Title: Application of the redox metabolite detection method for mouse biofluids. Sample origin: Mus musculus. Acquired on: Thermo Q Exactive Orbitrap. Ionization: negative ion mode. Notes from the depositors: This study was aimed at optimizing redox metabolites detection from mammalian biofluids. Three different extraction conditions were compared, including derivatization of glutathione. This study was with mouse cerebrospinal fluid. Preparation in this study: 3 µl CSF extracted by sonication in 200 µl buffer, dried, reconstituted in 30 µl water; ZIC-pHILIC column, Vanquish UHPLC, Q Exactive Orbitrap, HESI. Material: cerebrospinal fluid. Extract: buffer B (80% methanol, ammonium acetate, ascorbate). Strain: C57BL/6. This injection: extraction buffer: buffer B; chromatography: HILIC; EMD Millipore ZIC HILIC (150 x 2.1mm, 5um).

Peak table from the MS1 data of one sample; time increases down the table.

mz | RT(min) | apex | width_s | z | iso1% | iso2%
214.036 | 4.45 | 1.1e5 | 26 | - | - | -
204.052 | 4.45 | 6.8e4 | 21 | - | - | -
218.031 | 4.45 | 5.9e4 | 24 | - | - | -
295.166 | 4.45 | 2.2e4 | 8 | - | - | -
257.981 | 4.48 | 1.1e5 | 6 | - | - | -
306.986 | 4.48 | 8.0e4 | 6 | - | - | -
301.020 | 4.48 | 4.7e4 | 14 | - | - | -
130.051 | 4.48 | 4.6e4 | 11 | - | - | -
198.005 | 4.48 | 4.3e4 | 30 | - | - | -
172.025 | 4.48 | 4.2e4 | 24 | - | - | -
332.063 | 4.48 | 3.3e4 | 3 | - | - | -
132.868 | 4.48 | 2.9e4 | 15 | - | - | -
260.041 | 4.48 | 2.6e4 | 17 | - | - | -
397.227 | 4.48 | 2.4e4 | 11 | - | - | -
93.018 | 4.48 | 2.4e4 | 9 | - | - | -
236.979 | 4.48 | 2.4e4 | 3 | - | - | -
465.305 | 4.48 | 2.3e4 | 4 | - | - | -
112.040 | 4.48 | 2.3e4 | 9 | - | - | -
159.030 | 4.48 | 2.1e4 | 8 | - | - | -
305.052 | 4.48 | 1.9e4 | 8 | - | - | -
251.096 | 4.48 | 1.9e4 | 24 | - | - | -
216.051 | 4.50 | 1.6e5 | 21 | 1 | 13 | -
173.118 | 4.50 | 2.1e4 | 9 | - | - | -
124.988 | 4.50 | 2.0e4 | 21 | - | - | -
151.077 | 4.50 | 1.9e4 | 8 | - | - | -
265.164 | 4.53 | 2.4e4 | 5 | - | - | -
127.040 | 4.53 | 2.2e4 | 26 | - | - | -
201.113 | 4.53 | 2.1e4 | 11 | - | - | -
141.056 | 4.53 | 2.0e4 | 11 | - | - | -
249.025 | 4.55 | 4.1e4 | 20 | - | - | -
111.056 | 4.55 | 2.5e4 | 14 | - | - | -
321.211 | 4.55 | 2.5e4 | 12 | - | - | -
188.020 | 4.55 | 2.2e4 | 12 | - | - | -
170.046 | 4.55 | 2.2e4 | 11 | - | - | -
133.066 | 4.55 | 2.1e4 | 20 | - | - | -
282.911 | 4.55 | 2.1e4 | 9 | - | - | -
199.025 | 4.55 | 1.9e4 | 15 | - | - | -
166.018 | 4.58 | 1.2e5 | 21 | - | - | -
229.035 | 4.58 | 4.7e4 | 6 | - | - | -
257.982 | 4.58 | 3.4e4 | 7 | - | - | -
287.041 | 4.58 | 2.5e4 | 6 | - | - | -
112.988 | 4.60 | 1.6e5 | 24 | - | - | -
220.046 | 4.60 | 2.8e4 | 53 | - | - | -
93.019 | 4.60 | 2.8e4 | 9 | - | - | -
236.105 | 4.60 | 2.3e4 | 32 | - | - | -
138.056 | 4.60 | 2.1e4 | 20 | - | - | -
191.108 | 4.60 | 2.1e4 | 11 | - | - | -
168.030 | 4.60 | 1.9e4 | 8 | - | - | -
153.992 | 4.63 | 2.4e4 | 11 | - | - | -
173.118 | 4.63 | 2.1e4 | 6 | - | - | -
181.051 | 4.65 | 1.6e5 | 21 | - | - | -
113.996 | 4.65 | 4.2e4 | 20 | - | - | -
137.941 | 4.65 | 4.0e4 | 14 | - | - | -
142.051 | 4.65 | 2.2e4 | 21 | - | - | -
179.525 | 4.65 | 2.0e4 | 6 | - | - | -
161.046 | 4.68 | 3.1e4 | 17 | - | - | -
140.983 | 4.68 | 2.6e4 | 15 | - | - | -
125.061 | 4.68 | 2.4e4 | 26 | - | - | -
300.036 | 4.68 | 2.0e4 | 20 | - | - | -
239.067 | 4.70 | 6.1e4 | 26 | - | - | -
211.025 | 4.70 | 4.8e4 | 24 | - | - | -
136.974 | 4.70 | 3.2e4 | 74 | - | - | -
93.019 | 4.70 | 3.1e4 | 9 | - | - | -
151.051 | 4.70 | 3.1e4 | 26 | - | - | -
194.940 | 4.70 | 2.5e4 | 23 | - | - | -
234.000 | 4.70 | 2.4e4 | 11 | - | - | -
231.984 | 4.70 | 2.0e4 | 29 | - | - | -
221.155 | 4.70 | 2.0e4 | 6 | - | - | -
112.052 | 4.73 | 1.3e5 | 20 | - | - | -
181.014 | 4.73 | 9.3e4 | 30 | - | - | -
103.999 | 4.73 | 4.9e4 | 71 | - | - | -
212.057 | 4.73 | 4.7e4 | 24 | - | - | -
199.073 | 4.73 | 3.9e4 | 12 | - | - | -
152.983 | 4.73 | 2.6e4 | 9 | - | - | -
294.135 | 4.73 | 2.2e4 | 12 | - | - | -
180.989 | 4.73 | 1.9e4 | 11 | - | - | -
167.046 | 4.73 | 1.9e4 | 15 | - | - | -
127.004 | 4.75 | 4.4e4 | 72 | - | - | -
184.968 | 4.75 | 2.7e4 | 29 | - | - | -
96.977 | 4.78 | 1.2e5 | 11 | - | - | -
130.051 | 4.78 | 1.0e5 | 32 | - | - | -
271.018 | 4.78 | 3.1e4 | 21 | - | - | -
280.903 | 4.78 | 2.7e4 | 8 | - | - | -
168.013 | 4.78 | 2.2e4 | 9 | - | - | -
212.002 | 4.78 | 2.2e4 | 14 | - | - | -
233.191 | 4.78 | 1.9e4 | 21 | - | - | -
167.038 | 4.78 | 1.9e4 | 8 | - | - | -
211.134 | 4.80 | 2.3e4 | 48 | - | - | -
275.013 | 4.82 | 2.4e4 | 9 | - | - | -
316.068 | 4.83 | 4.4e4 | 27 | - | - | -
360.058 | 4.83 | 4.1e4 | 21 | - | - | -
337.206 | 4.83 | 3.1e4 | 12 | - | - | -
257.981 | 4.83 | 2.8e4 | 8 | - | - | -
182.989 | 4.83 | 2.6e4 | 17 | - | - | -
267.143 | 4.83 | 2.5e4 | 5 | - | - | -
228.051 | 4.83 | 2.2e4 | 5 | - | - | -
139.015 | 4.83 | 2.2e4 | 26 | - | - | -
153.092 | 4.83 | 2.1e4 | 56 | - | - | -
125.900 | 4.83 | 2.0e4 | 14 | - | - | -
147.045 | 4.83 | 1.9e4 | 11 | - | - | -
